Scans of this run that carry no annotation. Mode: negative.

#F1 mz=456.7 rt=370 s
INTENSE: 181.1

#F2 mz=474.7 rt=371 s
INTENSE: 182.0

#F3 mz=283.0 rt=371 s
INTENSE: 128.9 207.1

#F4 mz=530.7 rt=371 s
INTENSE: 250.8 252.8 281.8 296.8 364.7
MODERATE: 126.9 283.8 298.8 314.8 316.8 362.7 458.7
FAINT: 158.8

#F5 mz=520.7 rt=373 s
INTENSE: 222.9 252.8 254.8 317.8 364.7 366.7 462.7
MODERATE: 244.8 250.9 281.8 283.8 284.8 298.8 314.8 316.8 318.8

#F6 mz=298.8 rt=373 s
INTENSE: 221.1 239.1 299.2

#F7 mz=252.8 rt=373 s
INTENSE: 206.2

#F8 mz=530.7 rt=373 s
INTENSE: 250.8 252.8 281.8 296.8 298.8 362.7 364.7
MODERATE: 157.8 208.8 282.8 283.8 284.8 456.7 458.7

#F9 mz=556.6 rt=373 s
INTENSE: 126.9 364.7 366.7 460.7

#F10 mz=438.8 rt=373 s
INTENSE: 334.9

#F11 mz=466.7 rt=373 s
INTENSE: 126.9

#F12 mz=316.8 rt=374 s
INTENSE: 210.0

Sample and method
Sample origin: Asparagopsis taxiformis
Mass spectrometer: Bruker timsTOF
Sampling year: 2021
Time: Summer
Material: gametophyte thalli
This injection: temp: 29; site: Shikmona
Project: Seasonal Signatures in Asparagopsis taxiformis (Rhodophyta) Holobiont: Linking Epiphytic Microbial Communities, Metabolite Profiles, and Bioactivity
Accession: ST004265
